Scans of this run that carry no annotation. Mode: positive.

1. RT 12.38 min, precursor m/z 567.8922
102.0701:12
117.0915:17
133.0864:100
166.0901:15
175.0930:24
177.1121:52
283.1788:17
289.1627:15
329.3063:11
333.1906:28
375.2021:11
377.2142:34
411.3605:14
421.2381:19
427.2946:12
505.3497:15
565.3665:55
566.3726:11

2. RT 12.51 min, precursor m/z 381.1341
123.1210:2
178.0865:3
195.1574:3
209.0851:3
222.0957:2
225.1542:2
234.1135:7
235.1084:3
235.1422:3
239.0883:3
263.1395:2
279.1693:3
291.1679:6
293.1811:2
335.2231:2
336.2256:17
337.2250:2
381.1299:100

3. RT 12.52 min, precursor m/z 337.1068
165.0563:7
172.0869:6
173.1290:7
189.0514:6
209.0724:12
224.1296:10
235.1210:7
246.0819:6
249.1032:6
253.1677:6
263.1285:6
277.1415:6
294.1924:7
297.3388:7
335.1758:6
335.2151:6
335.3402:6
337.1039:100

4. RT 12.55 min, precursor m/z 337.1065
99.0458:8
123.0804:9
135.1113:6
149.1414:8
152.0747:7
153.1325:6
177.0881:8
180.1013:6
191.0899:7
247.0083:10
263.2090:6
281.2306:7
291.1700:8
291.2266:6
319.1632:6
335.1849:10
335.3536:6
337.1035:100

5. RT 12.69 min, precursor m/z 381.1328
112.0818:2
123.1145:3
180.1001:5
209.0782:5
225.1525:2
234.1100:5
236.1263:3
263.1405:3
279.1668:2
291.1739:12
292.1701:5
307.2014:3
323.1494:3
336.2289:12
337.2281:5
379.2204:3
379.2715:5
381.1310:100

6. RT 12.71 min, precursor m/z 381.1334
114.1285:3
126.0905:7
131.0578:2
157.1326:3
178.0864:3
178.1235:3
206.1169:4
209.0780:3
225.1572:3
234.1111:6
279.1743:4
291.1694:9
336.2303:7
337.2389:4
341.3605:3
367.1741:3
378.3247:4
381.1314:100

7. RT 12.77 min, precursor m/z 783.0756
115.1137:28
117.0907:25
173.1543:100
174.1572:15
175.1329:17
185.1333:16
214.1533:26
231.1954:25
233.1776:28
309.2812:16
371.2419:12
405.3185:10
469.3964:10
779.5286:62
780.5359:73
781.4664:11
781.5319:22
783.0802:10

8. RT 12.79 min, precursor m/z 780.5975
115.1127:25
117.0929:24
173.1545:100
174.1569:10
175.1331:16
185.1346:14
231.1960:47
232.2000:12
233.1775:17
243.1761:9
272.1954:7
347.2751:9
371.2403:9
424.3269:8
719.5050:12
777.5249:20
778.5084:13
778.5677:8

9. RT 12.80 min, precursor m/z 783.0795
115.1111:20
117.0913:24
173.1532:100
174.1579:18
175.1333:19
185.1361:24
214.1559:15
231.1960:46
232.1963:8
233.1755:24
243.1773:11
272.1985:12
289.2365:10
309.2775:10
369.2636:11
779.5301:42
780.5397:37
781.5316:13

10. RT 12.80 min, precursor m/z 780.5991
115.1130:30
117.0926:20
173.1542:100
174.1578:8
175.1308:18
214.1571:22
231.1956:39
233.1734:22
243.1765:9
249.2078:18
289.2387:8
291.2151:8
369.2611:8
719.5060:7
777.5097:15
778.4739:8
778.5234:14
780.6102:10

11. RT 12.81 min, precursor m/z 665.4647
283.2664:29
284.2655:13
383.1384:13
439.2001:23
485.3964:12
495.2654:38
496.2690:13
545.4179:24
551.3214:18
605.4336:69
606.4428:29
607.3801:10
607.4468:10
662.4832:15
662.9183:9
663.3595:14
663.4489:60
665.4568:100

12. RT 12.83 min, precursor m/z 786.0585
115.1114:13
117.0919:5
173.1519:42
175.1364:6
185.1390:10
214.1551:19
231.1955:25
233.1782:9
243.1754:8
309.2789:6
365.1449:5
371.2399:7
429.2836:9
503.3629:5
783.0674:8
783.5759:16
784.0661:10
786.0512:100

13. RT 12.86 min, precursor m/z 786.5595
115.1132:20
117.0899:7
173.1540:70
175.1348:8
185.1354:26
214.1559:24
231.1942:33
243.1738:8
272.1971:9
289.2374:12
347.2824:7
369.2625:9
543.3773:8
783.0648:11
783.5775:23
784.0717:15
784.5800:13
786.5524:100

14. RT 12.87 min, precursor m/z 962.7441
115.0808:9
115.1124:32
117.0916:15
118.0936:13
173.1542:84
174.1576:30
175.1344:22
228.1427:8
231.1975:29
232.1976:12
233.1379:10
233.1712:23
283.2654:10
289.2333:30
959.6238:45
960.2159:12
960.6373:30
962.7309:100

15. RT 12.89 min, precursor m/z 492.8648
149.1338:35
173.1521:80
175.1104:60
179.0657:47
253.1675:33
283.2783:37
377.2408:37
402.0904:35
419.2084:34
426.3213:45
431.3527:100
433.3229:70
477.3373:36
490.3478:34
490.3898:47
491.2187:40
491.2616:38
491.3023:45

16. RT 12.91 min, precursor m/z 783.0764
115.1124:26
117.0915:20
173.1535:100
174.1555:10
175.1335:22
185.1338:22
214.1562:19
231.1963:46
233.1746:24
243.1759:13
272.1951:6
289.2379:14
291.2157:9
347.2756:7
429.2832:8
779.5209:13
780.5312:10
783.0735:12

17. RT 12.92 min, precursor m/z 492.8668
109.0641:29
112.0849:24
115.1144:31
117.0926:23
133.1016:30
173.1548:100
177.0870:38
191.0248:23
195.0984:23
196.0751:23
197.0750:30
239.1454:23
275.1984:35
319.1561:22
327.2133:23
431.3477:61
433.3746:24
490.3507:45

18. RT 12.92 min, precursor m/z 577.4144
97.0634:2
107.0395:2
145.1044:3
157.0997:2
181.0832:5
323.1732:3
337.1051:3
397.3461:100
398.3490:32
399.3547:4
459.3750:5
519.4063:6
523.3358:2
574.3991:4
574.8887:4
575.3943:8
575.4966:3
577.4145:9

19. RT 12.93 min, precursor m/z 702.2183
167.0551:15
223.0634:49
225.0441:26
281.0497:11
285.0075:28
297.0827:11
299.0608:71
300.0601:15
341.0191:10
355.0699:100
356.0697:36
357.0661:17
359.0275:62
360.0295:15
371.1032:22
372.1028:9
373.0838:9
429.0879:20

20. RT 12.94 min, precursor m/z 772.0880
99.0820:15
115.1104:40
117.0894:17
133.0877:15
157.1223:20
173.1549:100
175.1334:31
214.1567:17
231.1956:77
233.1711:59
237.1150:15
297.2737:14
299.2899:18
311.2193:17
697.5257:14
769.4835:15
769.5394:34
770.5484:31

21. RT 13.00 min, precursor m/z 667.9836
115.0766:13
117.0913:56
149.0917:12
163.0667:11
175.1333:46
186.1271:24
215.1487:19
233.1761:82
239.1457:20
251.1844:11
291.2216:14
337.1018:17
545.3453:13
605.4439:27
665.3459:14
665.4589:100
666.4110:21
666.4585:46

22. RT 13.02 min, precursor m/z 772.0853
115.1130:31
117.0892:34
121.1109:11
133.0854:14
173.1523:100
174.1538:15
175.1312:15
177.1171:21
231.1947:27
233.1731:26
260.2380:14
262.2535:13
270.2398:15
284.2600:12
487.3173:17
768.8090:14
769.4944:21
769.5627:20

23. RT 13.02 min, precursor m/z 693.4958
203.1302:9
253.1443:7
301.0597:6
337.1121:6
511.3634:6
513.4261:9
571.4445:14
573.4399:8
574.4506:6
631.4364:11
632.4219:10
632.4650:7
633.4733:15
634.4928:7
690.4684:6
691.3354:6
691.4770:41
693.4914:100

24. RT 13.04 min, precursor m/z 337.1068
161.0906:8
179.1118:6
191.1062:7
192.1421:5
208.1346:6
248.0153:5
263.2082:6
266.1888:5
280.2639:6
292.1534:6
293.1849:22
294.1658:10
309.1665:6
334.2006:7
335.1542:11
335.2039:6
337.1061:100

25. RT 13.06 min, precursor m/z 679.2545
133.0846:3
197.0849:3
283.2599:7
284.2666:5
309.2733:3
337.1058:48
338.1061:13
359.2218:3
365.1352:100
366.1398:23
495.2673:3
551.3223:6
607.3963:5
613.4014:4
675.5061:3
676.4684:4
677.4545:8
677.5056:4

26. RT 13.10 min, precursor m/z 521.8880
117.0912:95
154.1321:34
173.1519:42
175.1306:98
209.1205:38
297.0714:35
315.3595:33
342.3090:42
349.1639:48
369.2553:43
387.2719:39
401.2963:34
461.3533:38
487.2909:34
487.3455:39
519.3613:100
520.3138:50
520.3682:45

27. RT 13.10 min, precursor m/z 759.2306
167.0563:34
225.0449:24
239.0935:53
281.0506:27
299.0626:100
300.0605:36
302.0612:16
355.0648:43
356.0650:17
359.0267:61
365.1379:32
415.0373:34
417.0356:18
429.0874:67
430.0893:38
503.1049:70
504.1061:22
505.1105:31

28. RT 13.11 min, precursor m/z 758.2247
167.0531:37
221.0863:20
225.0443:19
239.0949:47
240.0993:17
299.0622:100
300.0652:48
301.0585:17
355.0694:28
359.0272:65
360.0302:31
415.0376:38
429.0876:51
430.0865:28
431.0865:17
503.1106:65
504.1065:25
758.2252:35

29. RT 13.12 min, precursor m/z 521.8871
116.0842:19
116.1174:27
173.1527:100
179.0637:22
231.1972:45
233.1706:22
257.2215:20
281.2943:25
336.3254:22
337.0999:26
371.2364:20
372.2477:26
427.3000:29
429.2709:31
485.3587:25
487.3250:48
519.3555:51
520.2866:19

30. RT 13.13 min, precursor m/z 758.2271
167.0564:22
225.0484:19
239.0897:28
281.0529:20
299.0616:100
300.0633:26
301.0597:13
341.0156:13
342.0199:13
344.9784:13
355.0706:40
359.0300:49
360.0284:17
415.0368:50
429.0928:28
430.0911:20
503.1107:19
504.1079:13

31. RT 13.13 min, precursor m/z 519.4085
115.1157:18
117.0926:28
173.1568:100
231.1948:52
233.1723:31
299.1466:22
320.3391:20
377.2600:31
387.2696:20
429.2746:20
459.3061:23
461.3654:40
487.3111:27
516.4219:20
516.4503:21
517.3409:19
517.3837:39
517.4551:21

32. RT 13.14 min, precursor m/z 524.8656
100.0867:3
117.0918:3
133.0871:3
173.1510:6
231.1968:4
237.1063:3
238.1203:3
259.1661:3
273.1710:3
369.2593:3
387.2775:3
445.3244:3
447.2912:3
485.3413:4
492.3126:3
522.3916:6
523.3591:6
524.8639:100

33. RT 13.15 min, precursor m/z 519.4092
109.1032:16
115.1136:34
117.0917:89
135.0778:17
173.1541:100
237.1113:18
265.1454:18
293.2319:17
337.1054:16
369.2629:16
371.2445:31
429.2776:19
443.3193:16
445.3163:26
459.3134:19
461.3669:31
517.3420:33
517.3880:32

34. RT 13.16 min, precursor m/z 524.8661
115.1134:3
173.1527:5
181.0494:2
233.1757:4
289.2371:3
312.2339:2
335.2243:3
370.2635:3
371.2323:3
429.2820:2
447.2938:2
487.3318:2
522.2685:2
522.3778:4
522.6028:2
523.2896:2
523.3525:3
524.8635:100

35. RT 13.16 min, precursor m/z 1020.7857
115.1132:18
115.1360:8
117.0890:18
173.1549:100
174.1612:16
174.1845:6
176.1345:7
231.2014:17
232.1979:8
289.2433:7
309.2567:10
365.3004:9
469.3194:9
474.3202:7
500.0931:6
799.1625:12
959.6104:18
1020.7767:35

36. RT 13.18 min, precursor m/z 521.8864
115.1130:73
117.0895:83
173.1532:72
231.1957:46
233.1667:17
289.2409:21
311.2162:17
371.2419:49
387.2712:23
389.2573:23
429.2834:40
485.3492:21
487.3259:27
504.3573:20
505.3306:29
518.8396:82
519.2953:25
519.3553:100

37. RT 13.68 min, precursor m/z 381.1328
112.0799:4
123.0417:5
158.1376:4
180.1178:5
194.1523:4
225.1551:4
234.1117:5
237.0804:6
250.1464:7
266.1591:5
282.1355:4
291.1727:7
321.1228:3
324.1422:4
336.2218:6
338.3777:4
339.2110:4
381.1322:100

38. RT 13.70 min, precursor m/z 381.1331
139.0765:4
178.0864:5
179.0725:8
182.1279:5
207.1019:6
209.0755:5
223.0547:4
237.1201:4
238.1060:4
244.2145:5
265.1511:5
291.1757:10
317.1877:4
321.2013:4
336.1420:4
336.2254:8
337.1782:4
381.1313:100

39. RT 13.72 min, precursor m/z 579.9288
115.1110:63
117.0910:31
133.0851:28
159.1426:26
173.1513:100
175.1325:35
177.1149:31
215.1222:19
231.1946:36
233.1747:41
327.1982:20
337.1064:29
371.2413:22
429.2804:32
559.0220:20
577.3270:18
577.4033:21
577.4590:28

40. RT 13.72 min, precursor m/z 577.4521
115.1094:22
117.0904:38
133.0853:13
173.1532:100
174.1614:9
175.1359:25
177.1127:9
231.1971:31
233.1744:22
289.2384:8
291.2183:18
371.2352:13
429.2846:8
488.3322:10
574.0248:9
575.3734:16
575.4260:34
575.8825:11

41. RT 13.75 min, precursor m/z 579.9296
115.0745:9
115.1124:41
116.1161:9
117.0916:28
133.0850:19
173.1533:100
174.1570:15
175.1309:32
221.1345:10
231.1951:46
233.1727:18
255.1543:8
289.2302:10
369.2639:16
371.2380:15
429.2750:16
487.3220:16
577.4750:15

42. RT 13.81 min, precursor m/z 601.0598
102.0689:26
133.0873:34
144.0763:56
166.0880:38
177.1140:100
188.1021:27
197.1060:24
210.1161:35
221.1373:40
261.1409:70
289.1556:26
309.1872:33
311.2925:28
375.1952:22
377.2125:56
479.2424:29
598.3879:43
599.4506:78

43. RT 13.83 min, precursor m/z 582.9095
115.1065:2
117.0888:3
133.0860:2
173.1560:7
174.1514:2
177.1121:3
221.1363:2
233.1150:2
256.1576:2
311.2235:2
369.2560:3
371.2445:4
377.2151:3
419.2204:2
429.2762:2
563.3669:2
581.3014:2
582.9029:100

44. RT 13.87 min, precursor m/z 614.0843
117.0939:19
133.0860:100
144.0801:36
166.0924:34
177.1127:63
188.1033:25
232.1314:28
283.1746:20
311.1465:20
311.2949:18
333.1793:23
419.2246:24
421.2468:16
558.4913:21
569.3197:15
582.4035:21
612.2926:15
612.3339:21

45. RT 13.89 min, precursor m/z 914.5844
133.0835:13
144.0771:5
173.1534:5
177.1124:10
185.1366:4
188.1036:5
232.1325:6
283.1721:4
298.1691:4
311.2951:7
342.1908:3
344.2506:4
814.5571:3
911.5140:4
912.0862:7
912.1352:6
912.5964:6
914.5797:100

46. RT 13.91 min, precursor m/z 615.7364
133.0884:100
144.0775:41
166.0923:36
177.1124:72
178.1167:23
188.1026:33
221.1355:26
232.1276:27
309.2823:44
311.2943:35
333.1896:36
377.2120:35
419.2277:31
421.2484:20
441.3211:20
558.4882:27
569.3165:25
613.3331:34

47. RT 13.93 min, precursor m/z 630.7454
133.0866:90
134.0889:41
175.0963:28
177.1083:53
188.1040:39
221.1355:47
232.1324:38
289.1651:39
311.2938:71
312.2931:30
333.1912:53
377.2199:100
419.2217:32
421.2463:33
485.3499:30
613.3331:30
628.4071:41
628.9357:34

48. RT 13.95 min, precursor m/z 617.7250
133.0828:49
134.0864:25
144.0771:25
166.0907:55
188.1032:25
283.1712:24
309.2814:75
310.2799:32
333.1799:48
375.2006:34
377.2116:26
419.2162:24
421.2436:36
558.4781:39
569.3146:23
613.3473:41
615.4615:42
615.5798:100

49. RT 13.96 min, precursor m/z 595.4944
101.0752:3
115.0592:3
133.0872:5
146.0914:4
195.0973:4
211.1293:4
213.1375:4
251.1258:6
268.0602:3
309.3247:4
310.3097:13
326.6962:3
366.1623:4
399.2503:3
401.2536:3
529.9797:3
593.3378:4
595.4938:100

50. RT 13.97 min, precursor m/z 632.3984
133.0874:27
144.0738:17
166.0906:17
175.0960:10
177.1138:29
188.1050:21
210.1190:18
232.1345:16
233.0756:10
283.1791:17
333.1897:23
375.1983:12
377.2124:25
378.2167:11
421.2401:9
629.4522:10
629.4816:9
632.3954:100

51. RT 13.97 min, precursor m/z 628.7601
102.0693:20
133.0858:49
134.0875:20
144.0775:44
166.0879:30
177.1115:100
188.1018:42
210.1132:31
221.1384:33
232.1296:28
311.2905:39
333.1901:21
377.2162:31
419.2258:26
558.4821:20
569.3085:19
626.3702:22
626.4030:24

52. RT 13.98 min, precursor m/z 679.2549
158.9593:4
177.1086:4
323.2962:4
337.1022:32
338.1041:11
365.1357:100
366.1404:32
366.1920:3
367.1382:5
495.2564:5
551.3331:6
608.4040:4
617.3724:3
632.7391:4
675.4705:4
676.9644:7
677.4249:7
677.5282:3

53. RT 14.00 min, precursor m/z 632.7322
133.0845:17
144.0782:14
166.0902:22
177.1138:26
188.1059:26
210.1169:8
221.1436:14
232.1270:13
254.1409:19
333.1864:17
377.2156:19
421.2428:23
455.3311:10
457.3085:10
473.3050:9
507.2758:12
630.4223:9
632.7253:100

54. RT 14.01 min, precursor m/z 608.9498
109.1008:33
115.1099:48
117.0556:42
117.0895:43
173.1534:51
337.1087:55
355.2524:35
470.3232:36
472.8180:33
588.3577:78
601.3919:35
605.4230:33
606.3952:54
606.4477:59
606.9011:100
607.2659:38
607.3643:50
607.4445:52

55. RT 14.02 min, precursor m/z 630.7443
117.0916:38
133.0865:53
134.0923:25
144.0764:42
166.0904:80
177.1121:100
188.1037:53
210.1134:21
251.0346:26
283.1761:36
289.1621:37
333.1866:71
377.2179:73
419.2201:23
628.1121:30
628.4337:63
628.7564:26
628.9454:49

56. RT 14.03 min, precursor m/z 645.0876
133.0849:81
144.0811:53
166.0912:65
177.1116:100
188.1011:63
210.1148:53
216.9264:29
221.1433:28
232.1299:36
251.0347:28
254.1415:34
283.1759:84
289.1580:30
311.2946:74
333.1880:50
421.2457:28
611.4263:45
643.4520:43

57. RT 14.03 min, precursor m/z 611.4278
115.1135:1
133.0878:2
173.1579:3
177.0874:1
251.0355:1
289.2411:1
371.2320:1
377.2121:2
429.2842:2
485.3507:2
487.3231:1
489.3298:2
588.0550:1
588.6901:1
608.5179:1
609.3544:1
609.5275:1
611.4263:100

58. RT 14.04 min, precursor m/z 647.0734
133.0870:14
166.0898:10
188.1006:9
199.0927:6
210.1171:9
221.1381:8
232.1319:6
283.1754:10
311.2963:7
333.1946:6
337.1052:33
377.2157:10
419.2217:5
507.2755:6
602.7079:5
612.4229:5
645.4854:9
647.0687:100

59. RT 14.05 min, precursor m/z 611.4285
115.1128:1
133.0845:1
166.0886:1
173.1550:5
177.1131:2
221.1358:1
231.1936:1
232.1960:1
313.2017:1
337.1074:1
377.2024:1
429.2823:1
489.3350:1
563.3717:1
588.0332:1
608.4838:1
609.4188:1
611.4238:100

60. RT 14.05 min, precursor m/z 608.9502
115.1126:100
117.0872:36
173.1512:84
216.9244:30
226.9534:42
231.1962:37
232.2003:28
295.1458:35
337.1045:30
487.3243:28
489.3275:26
490.3357:23
588.0264:28
588.3628:26
606.3842:50
606.4416:48
606.9542:35
607.3879:32

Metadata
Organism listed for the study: Colostethus panamansis
Instrument: maXis
Study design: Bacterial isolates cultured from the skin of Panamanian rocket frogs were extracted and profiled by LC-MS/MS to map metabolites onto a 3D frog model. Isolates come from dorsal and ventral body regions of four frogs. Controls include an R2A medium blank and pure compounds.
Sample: extract: ethyl acetate; medium: R2A broth; setting: dorsal skin
Data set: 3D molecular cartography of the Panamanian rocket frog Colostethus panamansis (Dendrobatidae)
